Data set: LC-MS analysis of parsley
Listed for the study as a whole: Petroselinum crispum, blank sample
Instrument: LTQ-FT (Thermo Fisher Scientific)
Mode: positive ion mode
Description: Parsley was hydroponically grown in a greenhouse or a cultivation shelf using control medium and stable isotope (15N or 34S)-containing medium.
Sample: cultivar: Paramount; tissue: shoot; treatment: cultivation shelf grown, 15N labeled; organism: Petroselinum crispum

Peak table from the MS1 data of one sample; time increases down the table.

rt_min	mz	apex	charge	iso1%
11.24	691.1309	1.8e5	-	-
11.24	502.6406	1.3e5	-	-
11.27	970.5038	1.4e5	-	-
11.29	380.7744	3.1e5	-	-
11.29	342.8186	2.2e5	-	-
11.29	678.6646	1.9e5	-	-
11.29	614.3264	1.8e5	-	-
11.31	594.7027	3.3e5	-	-
11.31	684.6304	2.8e5	-	-
11.31	632.6588	2.3e5	-	-
11.31	646.6744	2.0e5	-	-
11.31	768.5919	1.6e5	-	-
11.31	516.7073	1.6e5	-	-
11.31	686.6284	1.6e5	-	-
11.31	466.7341	1.4e5	-	-
11.34	464.7360	3.1e5	-	-
11.34	718.6182	2.1e5	-	-
11.34	596.7008	1.6e5	-	-
11.34	691.1211	1.5e5	-	-
11.34	548.6975	1.4e5	-	-
11.36	716.6205	3.2e5	-	-
11.36	800.5823	2.2e5	1	31
11.38	884.5432	2.1e5	1	22
11.38	614.3181	2.1e5	-	-
11.38	552.8887	1.9e5	-	-
11.38	968.5051	1.6e5	-	-
11.40	206.8857	2.3e5	-	-
11.42	694.6805	1.7e5	-	-
11.42	778.6419	1.5e5	-	-
11.45	614.3445	2.0e5	-	-
11.45	552.9104	1.8e5	-	-
11.47	610.7192	1.8e5	-	-
11.49	678.7068	1.7e5	-	-
11.49	594.7451	1.7e5	-	-
11.51	762.6682	1.7e5	-	-
11.53	290.8472	1.4e6	1	5
11.53	614.3364	2.0e5	-	-
11.53	552.9025	1.7e5	-	-
11.53	510.7839	1.7e5	-	-
11.53	882.5732	1.5e5	-	-
11.53	750.2038	1.5e5	-	-
11.53	1120.6145	1.4e5	-	-
11.56	542.7312	1.7e6	1	6
11.56	878.5772	6.3e5	1	29
11.56	206.8859	3.3e5	-	-
11.56	552.8944	2.3e5	-	-
11.56	517.7186	2.0e5	-	-
11.56	669.6727	1.6e5	-	-
11.56	668.6737	1.4e5	-	-
11.56	846.6302	1.4e5	-	-
11.56	584.7551	1.4e5	-	-
11.58	626.6925	1.5e6	1	10
11.58	458.7699	1.3e6	1	6
11.58	710.6543	1.1e6	1	14
11.58	374.8086	1.0e6	1	5
11.58	794.6159	8.4e5	1	22
11.58	964.5376	4.4e5	1	18
11.58	962.5395	3.9e5	1	34
11.58	1046.5012	2.3e5	1	35
11.58	630.6889	1.9e5	-	-
11.58	753.6342	1.6e5	1	69
11.58	546.7275	1.6e5	-	-
11.58	561.1968	1.6e5	-	-
11.58	752.6348	1.4e5	-	-
11.60	964.8243	2.2e5	-	-
11.60	962.2458	2.1e5	-	-
11.60	562.9515	2.0e5	-	-
11.60	798.6121	1.9e5	-	-
11.60	714.6505	1.9e5	-	-
11.60	673.2223	1.5e5	-	-
11.60	967.4164	1.5e5	-	-
11.60	843.0969	1.4e5	-	-
11.60	959.6815	1.4e5	-	-
11.62	552.8803	1.6e5	-	-
11.62	602.7655	1.5e5	-	-
11.67	614.3307	1.7e5	-	-
11.69	644.7895	1.6e5	-	-
11.69	560.8279	1.5e5	-	-
11.69	476.8664	1.4e5	-	-
11.72	392.9050	1.4e5	-	-
11.72	614.3213	1.4e5	-	-
11.75	411.0014	1.5e5	-	-
11.80	381.0792	1.8e5	1	20
11.97	491.1733	2.9e5	1	15
12.00	653.2256	4.8e5	1	23
12.05	493.1888	2.9e5	1	18
12.28	183.0861	2.7e5	1	8
12.30	365.1650	5.1e5	1	14
12.33	183.0863	2.9e5	1	7
12.35	183.0856	2.6e5	1	8
12.35	221.0422	1.5e5	-	-
12.38	383.0947	4.7e5	1	11
12.38	725.2110	1.8e5	1	21
12.38	727.2264	1.5e5	1	28
12.41	543.1315	1.9e6	1	18
12.41	653.2258	5.0e5	1	26
12.41	887.2633	4.3e5	1	31
12.43	1047.3014	6.5e5	1	36
12.43	525.2021	4.6e5	1	19
12.43	885.2476	3.4e5	1	29
12.43	687.2549	3.2e5	1	30
12.43	381.0791	2.5e5	1	11
12.43	345.1390	1.9e5	1	11
12.43	522.2026	1.8e5	1	21
12.47	685.2391	5.2e5	1	26
12.47	325.1127	4.1e5	1	12
12.47	667.2287	1.9e5	1	23
12.80	783.2167	1.4e5	1	28
12.83	432.2074	2.1e5	1	16
12.86	1027.3552	2.9e5	1	38
12.89	685.2393	4.4e5	1	25
12.89	388.1811	2.6e5	-	-
12.89	847.2926	1.6e5	1	36
12.89	523.1865	1.4e5	1	19
12.92	325.1126	1.8e6	1	11
12.92	487.1655	3.4e5	1	21
12.92	505.1761	2.8e5	1	24
12.92	1369.4708	1.5e5	1	69
12.94	649.2181	6.0e5	1	24
12.97	381.0789	1.8e6	1	12
12.97	343.1233	2.9e5	1	17
12.97	667.2286	2.3e5	-	-
13.00	360.1498	2.8e5	-	-
13.03	459.1836	3.7e5	1	18
13.03	525.1214	1.3e5	1	18
13.12	705.1845	2.2e5	1	28
13.20	1407.4278	1.8e5	1	53
13.22	723.1948	1.1e6	1	25
13.22	1065.3120	4.5e5	1	40
13.22	702.2658	2.3e5	1	21
13.63	487.0693	1.4e5	1	14
13.66	263.0162	4.4e5	1	7
13.79	249.0370	2.2e5	1	6
13.82	543.1317	3.4e5	1	19
13.86	645.1633	1.9e5	-	-
13.86	659.1426	1.6e5	1	23
13.89	607.2076	4.3e5	1	24
13.89	621.1868	2.8e5	1	23
13.89	671.0949	2.6e5	1	25
13.89	353.0554	2.5e5	-	-
13.92	614.3211	1.9e5	-	-
13.92	552.8893	1.6e5	-	-
13.92	333.1308	1.5e5	-	-
13.94	311.0818	3.7e6	1	1
13.94	310.0850	4.2e5	1	12
13.94	649.1664	2.2e5	-	-
13.94	931.2615	2.2e5	1	42
13.94	577.1456	1.9e5	1	22
13.94	917.2823	1.7e5	1	29
13.94	691.1091	1.6e5	-	-
13.94	962.2462	1.5e5	-	-
13.94	517.7189	1.5e5	-	-
13.94	964.8239	1.5e5	-	-
13.94	562.9513	1.4e5	-	-
13.94	607.1930	1.4e5	1	18
13.97	695.2078	2.6e5	1	30
13.97	552.8813	1.4e5	-	-
13.97	691.0966	1.4e5	-	-
13.99	681.2291	2.1e5	1	34
13.99	614.3124	1.6e5	-	-
13.99	653.1976	1.4e5	1	23
14.17	613.1370	1.9e5	1	28
14.28	585.1058	2.7e5	1	21
14.28	242.9901	1.9e5	1	9
14.28	447.0167	1.6e5	1	16
14.62	381.0790	3.3e5	1	14
14.79	230.9894	2.6e5	-	-
14.85	230.9901	3.1e5	-	-
14.94	423.0169	2.7e5	1	13
15.00	647.0747	2.8e5	1	22
15.16	532.1357	2.5e5	2	40
15.16	455.0480	1.7e5	-	-
15.31	663.1425	2.0e5	1	23
15.37	417.1963	2.4e5	-	-
15.37	540.1695	1.9e5	2	40
15.65	548.2031	2.7e5	-	-
15.65	444.1560	1.7e5	2	36
18.30	379.0997	1.7e5	1	13
20.28	649.1666	2.0e5	1	25
20.28	917.2821	1.5e5	-	-
20.30	311.0818	2.4e6	1	9
20.30	310.0850	2.5e5	1	12
20.30	651.2183	2.1e5	1	23
20.30	671.0952	1.6e5	1	24
20.41	333.1307	1.4e5	1	14
21.33	358.1704	2.3e5	-	-
21.33	379.0998	1.9e5	1	15
21.46	548.2029	6.8e5	2	39
21.49	547.6994	2.3e5	-	-
21.49	470.1079	1.7e5	-	-
21.52	417.1961	1.2e6	1	15
21.52	371.1545	3.3e5	1	14
21.56	444.1561	2.6e5	2	38
22.94	698.3069	1.5e5	1	25
23.57	473.2353	2.0e5	1	19
25.01	379.1000	2.2e5	1	13
25.05	698.3063	1.7e6	1	22
25.05	358.1704	7.8e5	1	11
25.05	719.2370	3.7e5	1	26
25.05	473.1864	3.4e5	1	18
